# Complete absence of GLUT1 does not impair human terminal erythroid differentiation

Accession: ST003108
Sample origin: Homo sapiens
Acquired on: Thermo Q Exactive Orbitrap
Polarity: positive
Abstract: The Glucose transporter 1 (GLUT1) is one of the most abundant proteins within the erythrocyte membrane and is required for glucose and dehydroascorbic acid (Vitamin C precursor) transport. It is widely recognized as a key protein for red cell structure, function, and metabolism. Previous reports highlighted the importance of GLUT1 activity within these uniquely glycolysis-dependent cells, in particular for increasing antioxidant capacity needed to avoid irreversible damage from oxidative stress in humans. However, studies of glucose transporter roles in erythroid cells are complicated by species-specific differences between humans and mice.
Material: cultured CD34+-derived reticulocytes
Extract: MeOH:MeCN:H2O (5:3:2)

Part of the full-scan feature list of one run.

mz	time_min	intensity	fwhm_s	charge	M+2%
255.0583	2.92	9.5e3	37	-	-
760.4916	2.92	7.3e3	3	-	-
650.4377	2.92	7.3e3	5	-	-
301.1406	2.92	6.3e3	25	-	-
446.1196	2.92	6.1e3	6	-	-
252.8760	2.92	5.9e3	6	-	-
795.5707	2.92	5.7e3	6	-	-
228.1956	2.93	2.1e4	3	-	-
408.3079	2.93	1.8e4	2	-	-
182.9851	2.94	5.5e4	44	-	-
97.5149	2.94	9.3e3	15	-	-
111.5222	2.94	6.0e3	4	-	-
81.0454	2.94	2.1e5	2	-	-
135.1168	2.94	6.2e3	17	-	-
117.0661	2.94	5.6e3	5	-	-
699.8066	2.95	1.7e4	3	3	-
644.4258	2.96	2.2e4	3	-	-
393.2194	2.96	2.2e4	3	-	-
796.5464	2.96	1.9e4	3	-	-
542.3210	2.96	1.9e4	9	-	-
685.1311	2.96	1.6e4	2	3	-
792.5862	2.96	1.3e4	2	-	-
766.5706	2.96	1.3e4	3	-	-
820.5473	2.96	1.1e4	2	-	-
817.5832	2.96	1.1e4	30	-	-
752.5191	2.96	7.9e3	3	-	-
132.1020	2.96	5.1e3	3	-	-
808.5818	2.97	8.0e4	3	1	-
768.5870	2.97	7.1e4	3	1	-
832.5821	2.97	7.0e4	3	1	-
685.4347	2.97	5.9e4	5	1	15
756.5509	2.97	5.2e4	4	-	-
838.5570	2.97	2.4e4	3	-	-
802.5347	2.97	2.1e4	3	-	-
813.5466	2.97	1.9e4	3	1	-
819.6042	2.97	1.9e4	3	-	-
835.6009	2.97	1.6e4	3	-	-
820.6179	2.97	1.6e4	4	-	-
303.2890	2.97	1.4e4	8	-	-
776.5195	2.97	1.4e4	3	-	-
794.5289	2.97	1.2e4	2	-	-
497.2790	2.97	1.2e4	7	-	-
672.4195	2.97	9.6e3	2	-	-
778.5333	2.97	9.4e3	5	-	-
822.5574	2.97	8.2e3	3	-	-
77.9995	2.97	7.5e3	18	-	-
859.5842	2.97	7.2e3	3	-	-
453.3336	2.97	6.1e3	4	-	-
680.4795	2.98	3.6e4	9	-	-
326.2838	2.98	2.4e4	5	1	-
670.4575	2.98	2.1e4	2	3	-
703.2129	2.98	9.0e3	33	-	-
99.0142	2.98	7.6e3	18	-	-
144.1019	2.98	7.2e3	23	-	-
267.1565	2.98	7.1e3	24	-	-
726.5049	2.98	7.0e3	5	-	-
281.1647	2.98	5.9e3	8	-	-
202.1800	2.98	5.6e3	6	-	-
724.5256	2.99	8.0e4	32	1	-
663.4528	2.99	5.4e4	9	1	-
708.5106	2.99	4.6e4	11	1	14
587.5141	2.99	3.5e4	3	1	-
116.1437	2.99	2.5e4	20	-	-
655.7806	2.99	2.4e4	2	3	-
609.4961	2.99	2.2e4	4	1	-
520.3551	2.99	2.2e4	9	1	-
431.3517	2.99	1.4e4	5	-	-
423.3463	2.99	1.3e4	4	-	-
632.5721	2.99	1.3e4	3	-	-
229.1365	2.99	7.2e3	65	-	-
758.2211	2.99	5.7e3	4	-	-
172.1524	2.99	5.6e3	14	-	-
213.1463	2.99	5.1e3	5	-	-
110.5221	3.00	2.1e4	9	-	-
641.1050	3.00	1.9e4	2	3	-
465.1271	3.00	7.1e3	20	-	-
383.3304	3.00	9.1e4	4	1	-
328.3206	3.00	2.3e4	3	-	-
626.4295	3.00	2.1e4	3	3	-
357.1465	3.00	1.4e4	14	-	-
97.5149	3.00	6.9e3	4	-	-
206.8938	3.00	6.8e3	6	-	-
148.9353	3.00	6.6e3	4	-	-
138.9064	3.00	5.6e3	4	-	-
165.9910	3.00	5.1e3	5	-	-
128.1071	3.00	4.6e3	3	-	-
593.4170	3.01	5.3e4	5	1	-
136.0869	3.01	3.6e4	2	-	-
137.0821	3.01	3.0e4	2	-	-
571.4352	3.01	2.7e4	4	1	-
406.3284	3.01	2.2e4	4	-	-
338.3411	3.01	2.2e4	4	-	-
190.9018	3.01	1.8e4	7	-	-
681.4823	3.01	1.8e4	9	-	-
384.3468	3.01	1.5e4	3	-	-
134.0712	3.01	1.5e4	8	-	-
616.4929	3.01	1.1e4	3	-	-
665.4595	3.01	8.2e3	6	-	-
602.3429	3.01	7.7e3	4	-	-
615.3992	3.01	7.4e3	3	-	-
433.2978	3.01	7.1e3	21	-	-
249.9151	3.01	7.0e3	6	-	-
813.5154	3.01	6.9e3	4	-	-
184.1443	3.01	6.3e3	45	-	-
242.9252	3.01	6.1e3	5	-	-
283.2627	3.01	5.4e3	5	-	-
326.8764	3.01	5.3e3	3	-	-
226.9513	3.02	6.4e4	6	-	-
216.9226	3.02	3.5e4	6	-	-
580.3605	3.02	2.0e4	5	-	-
611.7530	3.02	1.4e4	2	3	-
135.0791	3.02	1.2e4	7	-	-
171.0994	3.02	5.4e3	4	-	-
232.8965	3.02	5.0e3	3	-	-
955.5888	3.03	3.0e4	3	1	-
409.3307	3.03	2.3e4	2	-	-
395.3150	3.03	1.7e4	3	-	-
597.0788	3.04	1.0e4	2	-	-
242.2839	3.04	5.2e3	5	-	-
437.3457	3.04	5.1e3	5	-	-
111.0920	3.05	1.0e5	4	-	-
126.1027	3.05	7.9e4	4	-	-
249.1846	3.05	4.2e4	3	-	-
356.2788	3.05	3.1e4	2	-	-
155.1289	3.05	2.7e4	3	-	-
167.1290	3.05	2.1e4	3	-	-
152.1182	3.05	1.4e4	16	-	-
114.1029	3.05	1.2e4	5	-	-
177.1134	3.05	1.1e4	8	-	-
265.1795	3.05	9.9e3	2	-	-
90.5076	3.05	9.0e3	28	-	-
170.1538	3.05	8.5e3	51	-	-
147.0670	3.05	7.9e3	3	-	-
382.0441	3.05	4.5e3	4	-	-
557.0942	3.06	8.4e4	6	1	39
281.0509	3.06	6.0e4	7	1	13
385.3460	3.06	5.0e4	3	1	-
565.1969	3.06	4.4e4	5	1	22
322.0773	3.06	2.9e4	7	-	-
519.1388	3.06	2.7e4	6	1	54
415.0361	3.06	2.3e4	5	1	-
403.3568	3.06	1.2e4	3	-	-
164.1434	3.06	7.8e3	58	-	-
147.0637	3.06	6.4e3	4	-	-
267.0586	3.06	5.9e3	11	-	-
221.0851	3.06	5.6e3	4	-	-
807.6332	3.06	5.3e3	6	-	-
564.1961	3.07	7.3e4	6	-	-
541.1204	3.07	5.8e4	6	1	36
87.0924	3.07	5.1e4	6	-	-
425.3386	3.07	5.0e4	4	1	-
583.3425	3.07	2.8e4	2	-	-
95.0610	3.07	2.6e4	6	-	-
503.1070	3.07	1.8e4	6	1	-
299.0614	3.07	1.7e4	6	-	-
188.0920	3.07	1.1e4	7	-	-
341.0173	3.07	7.8e3	6	-	-
73.0474	3.07	7.5e3	4	-	-
200.2007	3.07	7.4e3	60	-	-
415.3568	3.07	7.2e3	3	-	-
223.1804	3.07	5.8e3	6	-	-
332.3308	3.07	5.7e3	11	-	-
295.0900	3.07	5.1e3	5	-	-
137.1073	3.07	4.8e3	6	-	-
99.0558	3.07	1.6e5	5	1	-
85.0767	3.07	1.5e5	6	1	-
140.0817	3.07	1.3e5	8	1	-
71.0612	3.07	2.0e4	5	-	-
457.2869	3.07	2.0e4	2	-	-
455.3489	3.07	1.1e4	3	-	-
112.0636	3.07	7.7e3	2	-	-
197.1031	3.07	6.1e3	6	-	-
84.0451	3.07	5.8e3	5	-	-
100.0636	3.08	1.6e5	4	-	-
72.0691	3.08	9.1e4	4	-	-
68.0504	3.08	2.4e4	5	-	-
170.0963	3.08	2.3e4	76	-	-
96.0688	3.08	1.4e4	6	-	-
101.1078	3.08	9.8e3	6	-	-
160.0743	3.08	9.3e3	4	-	-
117.0662	3.08	7.2e3	3	-	-
87.0560	3.08	6.9e3	4	-	-
824.6470	3.08	6.0e3	5	-	-
123.0792	3.09	4.6e4	5	-	-
82.0533	3.09	3.7e4	5	-	-
90.0556	3.09	4.9e3	5	-	-
445.1193	3.10	3.5e4	3	1	-
248.0586	3.10	1.9e4	3	-	-
224.0625	3.10	1.9e4	3	-	-
593.1563	3.10	1.7e4	2	-	-
225.0604	3.10	1.5e4	3	-	-
717.6353	3.10	1.3e4	13	-	-
492.3232	3.10	1.2e4	8	-	-
619.5274	3.10	8.7e3	6	-	-
794.5295	3.10	7.0e3	4	-	-
369.3512	3.11	1.6e5	7	1	5
371.1007	3.11	1.5e5	3	1	16
223.0634	3.11	1.2e5	3	-	-
633.1491	3.11	9.5e4	3	1	39
503.3699	3.11	9.3e4	3	1	-
